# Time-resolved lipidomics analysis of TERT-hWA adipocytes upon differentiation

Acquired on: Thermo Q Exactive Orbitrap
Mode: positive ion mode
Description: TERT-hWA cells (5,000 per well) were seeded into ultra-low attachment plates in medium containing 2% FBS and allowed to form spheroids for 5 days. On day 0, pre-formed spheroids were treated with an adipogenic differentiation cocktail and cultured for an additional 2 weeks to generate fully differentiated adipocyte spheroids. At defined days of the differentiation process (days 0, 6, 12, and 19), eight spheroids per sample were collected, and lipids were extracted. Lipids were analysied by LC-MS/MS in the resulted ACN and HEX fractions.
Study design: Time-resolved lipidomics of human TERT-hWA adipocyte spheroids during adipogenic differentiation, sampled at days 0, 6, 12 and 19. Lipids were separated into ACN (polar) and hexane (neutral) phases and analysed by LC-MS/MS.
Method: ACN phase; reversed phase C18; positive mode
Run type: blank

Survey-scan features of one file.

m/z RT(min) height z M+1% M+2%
251.0006 30.29 2.4e5 - - -
483.4096 30.29 1.6e5 - - -
330.9004 30.38 1.9e5 - - -
267.1724 30.51 3.8e5 1 22 -
398.8881 30.51 1.8e5 - - -
313.1625 30.69 1.6e5 - - -
614.4848 30.73 2.3e5 - - -
275.2586 30.82 2.7e5 - - -
342.8692 30.86 2.0e5 - - -
283.1524 30.95 1.4e5 - - -
284.9105 31.13 3.3e5 - - -
313.1930 31.17 5.4e5 - - -
384.2082 31.17 1.6e5 - - -
428.1995 31.17 1.5e5 - - -
350.9876 31.26 2.3e5 - - -
553.4602 31.31 7.9e5 1 39 -
556.4430 31.31 2.3e5 1 34 -
271.1156 31.31 2.1e5 - - -
410.8569 31.35 2.6e5 - - -
281.1736 31.35 1.8e5 - - -
441.2984 31.39 3.4e5 - - -
480.8416 31.39 1.4e5 - - -
285.1313 31.44 1.7e5 - - -
284.9937 31.61 1.5e5 - - -
336.1291 31.66 2.7e5 - - -
330.2197 31.70 2.7e5 1 36 -
437.8759 31.75 1.8e5 - - -
505.8639 31.75 1.5e5 - - -
267.1959 31.84 2.9e5 1 19 -
348.9906 31.84 2.4e5 - - -
425.2154 31.84 2.0e5 - - -
383.2047 31.88 7.1e5 - - -
393.2989 31.88 3.7e5 - - -
269.1364 31.88 2.2e5 - - -
327.1419 31.88 1.8e5 - - -
567.3221 31.92 1.6e5 1 39 -
293.1731 31.92 1.5e5 - - -
478.8446 31.97 2.3e5 - - -
469.3300 31.97 1.4e5 - - -
341.1576 32.06 1.6e5 - - -
415.2731 32.10 1.7e5 - - -
260.1861 32.15 1.4e5 - - -
272.9418 32.23 3.8e5 - - -
546.8323 32.23 2.0e5 - - -
413.2669 32.32 4.4e6 1 26 -
309.2041 32.32 2.5e5 - - -
267.1207 32.32 2.0e5 - - -
299.1471 32.37 1.6e5 - - -
349.0605 32.37 1.6e5 - - -
301.1415 32.41 2.5e6 1 17 -
329.1576 32.41 1.7e5 - - -
335.1257 32.50 1.3e6 - - -
414.3135 32.50 1.6e5 - - -
262.0508 32.50 1.5e5 - - -
420.8857 32.54 9.6e5 - - -
352.8980 32.54 8.7e5 - - -
340.9293 32.54 5.2e5 1 16 -
408.9170 32.54 4.0e5 1 18 -
379.9172 32.54 3.3e5 - - -
326.3786 32.54 3.1e5 - - -
515.8927 32.54 2.5e5 - - -
311.9296 32.54 2.3e5 - - -
311.1470 32.54 2.0e5 - - -
488.8734 32.59 8.4e5 - - -
556.8610 32.59 7.2e5 - - -
624.8483 32.59 5.8e5 - - -
692.8359 32.59 5.3e5 - - -
299.1106 32.59 4.8e5 - - -
760.8233 32.59 4.5e5 - - -
255.0591 32.59 3.9e5 - - -
447.9049 32.59 3.8e5 - - -
828.8106 32.59 3.4e5 - - -
476.9047 32.59 3.4e5 1 20 -
544.8923 32.59 3.1e5 - - -
354.8949 32.59 3.0e5 - - -
422.8824 32.59 2.9e5 - - -
799.8313 32.59 2.8e5 - - -
765.8381 32.59 2.7e5 - - -
490.8702 32.59 2.4e5 - - -
896.7972 32.59 2.2e5 - - -
558.8579 32.59 2.1e5 - - -
583.8801 32.59 2.1e5 - - -
626.8455 32.59 2.1e5 - - -
612.8796 32.59 2.0e5 - - -
964.7849 32.59 2.0e5 - - -
651.8678 32.59 1.9e5 - - -
719.8551 32.59 1.9e5 - - -
269.2095 32.59 1.9e5 - - -
680.8671 32.59 1.8e5 - - -
261.1102 32.59 1.7e5 - - -
629.8633 32.59 1.7e5 - - -
277.9105 32.59 1.7e5 - - -
457.2780 32.59 1.6e5 - - -
1032.7712 32.59 1.6e5 - - -
694.8332 32.59 1.6e5 - - -
488.9566 32.59 1.4e5 - - -
748.8548 32.59 1.4e5 - - -
362.9266 32.63 1.8e7 1 6 2
430.9144 32.63 1.7e7 1 7 3
498.9019 32.63 1.2e7 1 8 3
